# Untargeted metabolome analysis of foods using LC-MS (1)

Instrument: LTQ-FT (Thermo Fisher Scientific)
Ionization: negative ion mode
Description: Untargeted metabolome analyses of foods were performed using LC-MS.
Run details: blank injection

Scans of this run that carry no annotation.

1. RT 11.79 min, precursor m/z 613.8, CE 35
strong (>30%): 524.2 541.0 571.2 595.6 596.4
medium (5-30%): 258.0 493.8 516.4 525.7 584.8 588.5

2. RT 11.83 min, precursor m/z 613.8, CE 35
strong (>30%): 567.2 578.4 590.2 591.7 595.8 604.0
medium (5-30%): 310.1 460.0 482.0 524.0 525.8 539.9 555.9 567.8 571.0 579.7 585.2
weak (<5%): 468.1

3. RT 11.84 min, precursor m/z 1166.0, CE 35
strong (>30%): 1006.0
medium (5-30%): 906.5 1147.4

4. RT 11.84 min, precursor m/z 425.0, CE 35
strong (>30%): 294.8 337.6 379.0 381.0 407.1 416.2
medium (5-30%): 185.6 253.1 340.9 343.1 357.0 378.4 394.0 396.7 408.0

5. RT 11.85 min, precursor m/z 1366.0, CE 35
strong (>30%): 389.0 1205.9

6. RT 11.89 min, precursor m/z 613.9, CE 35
strong (>30%): 518.3 539.9 560.5 567.8 570.5 577.9 581.5 595.9 604.2
medium (5-30%): 523.6 544.3 546.5

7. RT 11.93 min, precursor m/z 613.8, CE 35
strong (>30%): 595.4 604.3
medium (5-30%): 490.9 501.7 568.2 568.9 589.4 591.0 596.0 597.0
weak (<5%): 546.8

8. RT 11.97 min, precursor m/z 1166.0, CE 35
strong (>30%): 1005.9
medium (5-30%): 1101.9 1146.0

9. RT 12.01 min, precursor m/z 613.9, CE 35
strong (>30%): 523.9 525.8 536.9 537.9 596.9 604.9
medium (5-30%): 496.9 517.7 527.1 539.9 551.7 558.8 568.0 568.9 577.9 595.7

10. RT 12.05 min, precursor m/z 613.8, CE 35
strong (>30%): 590.2 592.0
medium (5-30%): 175.2 434.0 481.2 482.1 508.0 522.1 523.9 525.9 568.1 571.0 578.8 581.0 596.4

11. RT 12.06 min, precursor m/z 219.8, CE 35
strong (>30%): 172.8 201.9 204.9
medium (5-30%): 92.7 130.9 132.0 145.7 174.0 183.9 190.3 219.9
weak (<5%): 182.9

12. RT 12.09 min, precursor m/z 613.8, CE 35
strong (>30%): 513.5 525.6 549.9 590.3 591.3 595.2 596.3
medium (5-30%): 556.9 559.1 569.8 605.1

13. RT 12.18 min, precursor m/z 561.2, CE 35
strong (>30%): 525.0 531.0 537.9 543.0
medium (5-30%): 324.8 406.9 428.6 431.4 472.9 489.0 489.9 491.4 492.9 494.5 515.0 516.1 517.0 518.6 532.8 551.9 553.4

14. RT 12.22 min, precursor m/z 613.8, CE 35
strong (>30%): 335.7 567.5 581.8 585.5 590.4 596.0
medium (5-30%): 467.9 469.1 495.7 594.1

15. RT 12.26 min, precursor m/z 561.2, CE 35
strong (>30%): 514.7 538.1 542.8
medium (5-30%): 493.0 496.9 517.9 521.4 529.3 531.2 539.0 552.5
weak (<5%): 532.9

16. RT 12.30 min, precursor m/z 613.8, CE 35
strong (>30%): 546.4 567.7 590.6 594.9 595.8 605.0
medium (5-30%): 468.0 483.9 525.8 526.8 542.4 551.9 566.8 577.8 591.8 603.4 605.7

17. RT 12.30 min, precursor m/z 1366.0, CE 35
strong (>30%): 1006.1 1206.2 1353.8

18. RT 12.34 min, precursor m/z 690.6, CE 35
strong (>30%): 585.5 646.9 658.7 667.0 671.5 681.7
medium (5-30%): 518.6 601.9 628.0 643.2 643.9 644.5 682.6

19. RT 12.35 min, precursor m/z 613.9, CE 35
strong (>30%): 523.9 525.5 532.4 569.5 581.3 590.8
medium (5-30%): 468.1 524.7 543.7 554.1 579.7 582.4 589.9 596.0

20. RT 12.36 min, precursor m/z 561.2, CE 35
strong (>30%): 538.1 538.8 542.7
medium (5-30%): 443.7 461.3 500.7 507.1 516.2 516.8 532.6 537.4 548.6 552.9
weak (<5%): 175.0

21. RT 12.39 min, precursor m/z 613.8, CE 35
strong (>30%): 543.4 560.4 570.7 590.5 595.8 604.6
medium (5-30%): 481.9 523.6 540.5 567.5 569.8 584.6 586.9 591.4 599.7

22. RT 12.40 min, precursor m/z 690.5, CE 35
strong (>30%): 605.7 616.9 624.5 644.5 667.7 678.2
medium (5-30%): 602.7 631.6 643.9 650.4 682.4

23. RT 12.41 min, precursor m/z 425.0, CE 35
strong (>30%): 381.2 406.9 416.0
medium (5-30%): 197.3 239.4 263.7 304.9 334.9 336.7 341.9 353.3 368.7 379.2 382.0 416.7

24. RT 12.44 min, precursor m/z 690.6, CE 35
strong (>30%): 558.0 618.2 641.3 644.8 657.4 658.8 669.0 673.1
medium (5-30%): 675.5

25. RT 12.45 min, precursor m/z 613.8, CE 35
strong (>30%): 591.5 595.7 605.1
medium (5-30%): 467.9 485.3 549.0 558.9 568.0 569.9 581.4 590.2 599.2
weak (<5%): 565.0

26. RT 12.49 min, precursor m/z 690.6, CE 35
strong (>30%): 543.8 594.0 600.8 643.9 666.9 667.7 675.7
medium (5-30%): 646.4 663.1 690.7

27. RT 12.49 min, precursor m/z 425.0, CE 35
strong (>30%): 362.7 364.4 368.8 378.5 402.2 406.9 407.8 416.0
medium (5-30%): 350.7 381.9

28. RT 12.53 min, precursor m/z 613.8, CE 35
strong (>30%): 551.6 552.3 556.4 563.5 568.0 590.8 591.5 595.4
medium (5-30%): 357.9 468.1 506.2 527.4 545.9 554.0 567.1 569.6 586.4 596.1 596.9 604.6 613.8

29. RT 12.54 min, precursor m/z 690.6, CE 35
strong (>30%): 585.5 622.9 631.2 644.1 644.8 645.8 667.1 672.8 680.9
medium (5-30%): 629.0 632.3 653.4 661.2 663.8 671.9

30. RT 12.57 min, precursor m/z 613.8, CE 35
strong (>30%): 467.9 553.4 581.1 590.9 595.8 598.4
medium (5-30%): 523.8 525.2 527.5 537.9 546.0 552.1 567.8 569.5 571.0

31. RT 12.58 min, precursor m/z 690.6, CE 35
strong (>30%): 637.1 671.6 681.1
medium (5-30%): 422.1 625.8 645.1 646.5 670.7 672.9

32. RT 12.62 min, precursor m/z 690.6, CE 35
strong (>30%): 667.2
medium (5-30%): 516.2 545.2 615.1 622.1 625.1 634.9 638.1 643.9 659.4 661.0 672.2 673.1
weak (<5%): 633.9 644.8

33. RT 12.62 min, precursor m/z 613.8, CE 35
strong (>30%): 316.9 549.6 556.9 567.9 569.9 581.7 595.8 604.4
medium (5-30%): 481.6 490.3 525.4 526.0 553.7 568.8 590.4 591.2 593.8

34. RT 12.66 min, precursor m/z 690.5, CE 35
strong (>30%): 646.9 648.6 666.9 680.7 681.8 682.6
medium (5-30%): 525.1 623.4

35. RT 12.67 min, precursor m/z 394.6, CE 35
strong (>30%): 277.1 349.1 350.9 363.9 375.7 376.9
medium (5-30%): 347.9 372.7

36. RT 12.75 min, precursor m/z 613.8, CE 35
strong (>30%): 604.8
medium (5-30%): 436.0 496.9 525.7 540.7 548.8 567.5 583.1 591.5 594.8 595.7

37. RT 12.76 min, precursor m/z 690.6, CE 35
strong (>30%): 562.9 626.8 645.7 658.3 667.5 672.6
medium (5-30%): 582.8 599.7 601.3 602.0 602.7 621.8 637.3 643.8 644.6 668.3 671.7 680.6

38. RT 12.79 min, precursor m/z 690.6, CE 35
strong (>30%): 602.7 622.4 667.7 673.1
medium (5-30%): 556.9 558.0 558.8 594.7 598.0 617.8 631.9 643.9 644.9 652.4

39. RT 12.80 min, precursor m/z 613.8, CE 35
strong (>30%): 469.3 481.6 526.0 549.9 567.9 569.6 577.9 589.9 596.0 601.2
medium (5-30%): 578.6 599.7 605.0

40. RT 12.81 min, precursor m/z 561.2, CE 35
strong (>30%): 472.8 498.9 514.9 529.3 543.6 553.3
medium (5-30%): 399.4 415.0 460.1 471.9 481.4 486.8 489.3 492.1 497.8 521.2 542.7 551.7 552.7

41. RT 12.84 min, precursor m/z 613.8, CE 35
strong (>30%): 275.7 524.1 526.0 568.0 570.4 590.4 606.3
medium (5-30%): 585.8 595.9

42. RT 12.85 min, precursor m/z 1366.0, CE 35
strong (>30%): 1346.1

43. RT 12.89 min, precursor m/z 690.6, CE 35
strong (>30%): 644.8 667.4 668.3
medium (5-30%): 627.0 646.6 658.4 671.7

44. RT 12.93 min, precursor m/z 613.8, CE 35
strong (>30%): 406.9 548.2 567.5 590.7 591.5 595.7 605.0 613.9
medium (5-30%): 315.0 526.0 544.7 554.9 569.0 580.5 581.2

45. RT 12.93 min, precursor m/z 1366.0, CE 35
strong (>30%): 641.2

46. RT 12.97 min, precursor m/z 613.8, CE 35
strong (>30%): 508.2 567.9 590.6 604.3
medium (5-30%): 523.8 525.8 557.6 569.8 582.8 595.2 596.0 596.7 605.0
weak (<5%): 569.0

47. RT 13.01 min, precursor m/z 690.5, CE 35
strong (>30%): 577.8 603.2 610.0 637.3 644.1 681.0
medium (5-30%): 545.1 557.9 622.2 624.7 625.3 645.0 645.9 659.1 667.2 669.8 690.5

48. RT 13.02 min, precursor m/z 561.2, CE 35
strong (>30%): 471.5 514.8 529.8 537.7 538.9 542.7 543.3 544.2 553.0
medium (5-30%): 473.7 488.9 490.9 494.3 505.3 517.4 529.2 534.5 551.9

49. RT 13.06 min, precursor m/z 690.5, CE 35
strong (>30%): 544.8 600.5 643.7 651.3 667.4 672.2 681.5 690.7
medium (5-30%): 535.6 616.0 644.8 645.9 646.8 648.9 652.0 654.7 658.2

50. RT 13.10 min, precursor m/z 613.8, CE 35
strong (>30%): 525.7 541.8 545.8 567.8 569.7 590.8 595.9
medium (5-30%): 581.4 586.7

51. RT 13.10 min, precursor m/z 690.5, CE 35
strong (>30%): 646.8
medium (5-30%): 628.6 638.4 643.6 644.7 648.8 662.3 669.9 672.9 681.7

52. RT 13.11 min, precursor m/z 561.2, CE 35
strong (>30%): 476.0 487.0 493.0 498.1 499.0 538.8 542.9 552.9
medium (5-30%): 203.1 471.3 473.0 475.0 505.9 514.9 517.2

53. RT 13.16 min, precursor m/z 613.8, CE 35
strong (>30%): 567.7 568.4 569.8 575.6 578.2 585.3 590.7
medium (5-30%): 302.9 483.9 522.5 526.6 542.9 570.9 581.7 582.5 584.6 595.5 600.1 604.3

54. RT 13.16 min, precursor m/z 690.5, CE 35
strong (>30%): 668.0
medium (5-30%): 575.8 616.7 633.3 643.9 644.7 646.3 658.4 671.8 672.8 681.2

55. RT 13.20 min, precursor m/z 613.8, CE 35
strong (>30%): 554.0 567.6 585.3 592.9 604.7
medium (5-30%): 467.5 468.2 509.9 569.1 582.1

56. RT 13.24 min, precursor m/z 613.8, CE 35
strong (>30%): 524.0 568.1 569.5 595.3 604.1
medium (5-30%): 467.9 477.8 481.9 525.5 544.8 557.1 578.4 580.9 585.7 590.8

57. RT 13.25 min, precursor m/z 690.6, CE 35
strong (>30%): 612.8 643.9 646.7
medium (5-30%): 257.8 598.9 602.7 608.6 622.1 627.6 653.1 667.7 671.7
weak (<5%): 605.9

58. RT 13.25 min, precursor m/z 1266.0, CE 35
strong (>30%): 1106.1
medium (5-30%): 1006.5 1219.9

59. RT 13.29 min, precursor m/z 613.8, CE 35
strong (>30%): 555.9 568.4 581.5
medium (5-30%): 523.8 553.8 583.8 595.5 613.9

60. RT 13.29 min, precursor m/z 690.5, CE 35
strong (>30%): 557.6 600.8 635.7 643.7 644.6 646.7 672.3
medium (5-30%): 546.9 614.0 630.0 637.8 656.5 658.2 660.0 666.9 682.0
